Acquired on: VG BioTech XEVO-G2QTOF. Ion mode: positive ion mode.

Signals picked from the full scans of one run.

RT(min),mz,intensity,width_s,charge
0.66,142.959,1.8e2,5,-
0.66,156.962,1.5e2,2,-
0.66,118.946,1.4e2,4,-
0.67,156.967,1.4e2,3,-
0.67,96.958,1.7e2,3,-
0.68,145.927,1.6e2,2,-
0.68,143.960,2.6e2,8,-
0.68,97.970,1.9e2,5,-
0.69,184.989,1.2e2,2,-
0.69,117.929,1.7e2,2,-
0.74,82.013,5.8e2,6,-
0.74,244.000,5.6e2,6,-
0.74,94.045,4.9e2,6,-
0.74,88.991,4.7e2,6,-
0.74,82.536,3.6e2,6,-
0.74,100.023,3.4e2,6,-
0.74,107.000,2.9e2,6,-
0.74,106.003,2.8e2,6,-
0.74,160.994,1.8e2,4,-
0.87,133.061,3.3e2,8,-
0.87,106.049,3.0e2,12,-
0.87,88.039,1.9e2,9,-
0.93,98.984,4.1e2,11,-
0.93,173.021,4.0e2,7,-
0.93,432.174,3.6e2,8,-
0.93,517.011,3.4e2,8,-
0.93,638.214,1.1e2,11,-
0.95,143.034,5.9e2,13,-
0.95,476.163,5.4e2,11,-
0.95,95.048,5.2e2,4,-
0.95,205.121,4.7e2,8,-
0.95,146.116,4.3e2,7,-
0.95,133.052,3.3e2,8,-
0.95,168.062,3.0e2,3,-
0.95,117.053,2.8e2,8,-
0.95,322.147,2.2e2,9,-
0.95,83.048,1.9e2,7,-
0.95,233.982,1.6e2,8,-
0.96,128.106,6.1e2,5,-
0.96,130.087,6.0e2,8,-
0.96,414.043,5.4e2,8,-
0.96,326.118,4.4e2,8,-
0.96,275.122,4.1e2,6,-
0.96,137.081,4.0e2,3,-
0.96,523.189,3.9e2,4,-
0.96,150.079,3.4e2,11,-
0.96,204.122,3.4e2,4,-
0.96,294.004,2.6e2,5,-
0.96,295.099,2.5e2,8,-
0.96,162.077,2.3e2,4,-
0.96,141.018,2.1e2,5,-
0.96,158.081,1.8e2,8,-
0.96,112.999,1.6e2,7,-
0.96,241.040,1.5e2,4,-
0.96,205.111,1.4e2,8,-
0.96,156.065,1.4e2,10,-
0.98,352.136,5.6e2,5,-
0.98,405.010,5.2e2,8,-
0.98,188.129,4.7e2,8,-
0.98,664.120,4.7e2,6,-
0.98,154.087,3.3e2,4,-
0.98,128.033,2.6e2,5,-
0.98,723.195,2.6e2,7,-
0.98,172.097,2.4e2,8,-
0.98,161.042,2.3e2,9,-
0.98,192.051,1.7e2,3,-
0.98,397.044,1.7e2,10,-
0.98,225.016,1.7e2,9,-
0.98,449.170,1.2e2,4,-
1.00,463.064,4.5e2,6,-
1.00,805.170,4.4e2,7,-
1.00,72.080,4.2e2,6,-
1.00,128.067,2.9e2,10,-
1.00,220.116,1.8e2,8,-
1.00,837.126,1.5e2,6,-
1.00,186.040,1.4e2,7,-
1.01,202.145,3.2e2,4,-
1.01,223.065,1.6e2,6,-
1.01,289.057,1.6e2,9,-
1.01,277.000,1.3e2,9,-
1.05,463.075,2.5e2,6,-
1.05,273.079,2.3e2,6,-
1.06,495.008,3.5e2,3,-
1.06,171.028,2.9e2,6,-
1.06,494.011,1.4e2,5,-
1.07,291.017,1.6e2,4,-
1.07,324.008,1.3e2,5,-
1.07,261.036,3.1e2,3,-
1.07,97.027,2.6e2,4,-
1.07,231.963,2.0e2,2,-
1.08,333.963,2.4e2,3,-
1.08,177.954,2.0e2,1,-
1.08,202.944,1.4e2,2,-
1.09,285.909,1.6e2,5,-
1.09,144.105,1.5e2,5,-
1.09,256.077,2.4e2,4,-
1.09,142.047,2.2e2,5,-
1.09,114.054,2.1e2,6,-
1.09,216.964,1.8e2,7,-
1.09,113.962,1.6e2,6,-
1.10,321.961,5.3e2,4,-
1.10,322.964,3.1e2,3,-
1.10,89.023,2.5e2,4,-
1.10,172.094,1.9e2,7,-
1.10,322.976,1.9e2,3,-
1.10,284.134,1.4e2,3,-
1.10,352.130,1.3e2,4,-
1.11,405.001,2.6e2,3,-
1.11,172.061,2.4e2,4,-
1.11,98.987,2.3e2,3,-
1.11,206.068,2.1e2,3,-
1.11,101.025,2.0e2,3,-
1.11,231.971,1.9e2,2,-
1.11,109.030,1.9e2,5,-
1.11,229.974,1.8e2,6,-
1.11,291.023,1.8e2,2,-
1.11,177.959,1.7e2,2,-
1.12,133.051,1.7e2,3,-
1.12,200.092,1.7e2,3,-
1.12,176.994,1.3e2,3,-
1.12,217.117,1.3e2,4,-
1.12,233.980,1.3e2,3,-
1.12,186.076,1.2e2,3,-
1.12,344.087,5.5e2,4,1
1.12,277.934,5.0e2,12,-
1.12,101.023,2.7e2,6,-
1.12,146.044,2.1e2,5,-
1.12,275.062,1.6e2,4,-
1.12,168.057,1.4e2,2,-
1.12,146.116,1.2e2,4,-
1.13,141.957,3.8e2,5,-
1.13,188.055,1.7e2,5,-
1.13,133.048,1.6e2,17,-
1.13,176.090,1.2e2,3,-
1.14,158.960,2.6e2,5,-
1.14,144.979,1.3e2,2,-
1.14,202.142,1.3e2,6,-
1.14,192.053,1.1e2,4,-
1.14,166.086,1.1e2,2,-
1.14,344.092,5.4e2,9,-
1.14,177.955,2.7e2,1,-
1.14,275.989,2.6e2,1,-
1.14,352.137,1.9e2,2,-
1.14,130.047,4.3e2,4,-
1.14,174.047,2.3e2,2,-
1.14,175.016,1.2e2,4,-
1.15,335.079,1.8e2,1,-
1.15,128.104,1.4e2,9,-
1.16,174.050,2.7e2,3,-
1.16,175.022,2.4e2,3,-
1.16,161.047,1.8e2,4,-
1.16,307.081,1.6e2,8,-
1.16,142.087,1.2e2,1,-
1.16,259.961,2.0e2,4,-
1.16,275.072,1.2e2,9,-
1.16,307.106,1.7e2,5,-
1.16,229.978,1.4e2,3,-
1.16,147.026,1.3e2,4,-
1.17,158.961,5.7e2,15,-
1.17,130.965,2.5e2,10,-
1.17,139.043,2.2e2,3,-
1.17,193.069,1.3e2,3,-
1.17,114.970,1.2e2,5,-
1.17,171.028,2.6e2,2,-
1.17,405.009,2.3e2,3,-
1.17,101.021,1.6e2,1,-
1.17,382.068,1.2e2,3,-
1.17,306.002,1.1e2,3,-
1.17,161.044,2.1e2,4,-
1.17,242.140,1.7e2,4,-
1.17,151.035,1.3e2,2,-
1.17,186.039,1.3e2,4,-
1.17,203.953,1.3e2,4,-
1.20,188.094,5.6e2,5,-
1.20,128.070,4.8e2,4,-
1.20,141.959,4.8e2,7,-
1.20,72.080,1.9e2,5,-
1.20,232.116,1.4e2,5,-
1.20,495.015,1.3e2,6,-
1.22,202.951,5.3e2,6,-
1.22,162.075,2.3e2,6,-
1.22,382.085,2.2e2,2,-
1.22,396.045,1.4e2,3,-
1.22,136.061,1.3e2,9,-
1.22,589.071,1.1e2,3,-
1.23,128.950,4.2e2,7,-
1.23,152.056,3.1e2,5,-
1.23,171.032,1.2e2,6,-
1.23,146.117,5.5e2,3,-
1.23,146.091,4.6e2,3,-
1.23,245.949,1.3e2,3,-
1.23,336.943,1.3e2,3,-
1.24,115.042,2.1e2,3,-
1.24,264.958,1.4e2,7,-
1.25,130.085,5.8e2,4,-
1.25,343.915,2.6e2,5,-
1.25,147.069,1.4e2,7,-
1.26,127.043,1.7e2,7,-
1.26,193.035,1.6e2,7,-
1.26,347.982,1.6e2,9,-
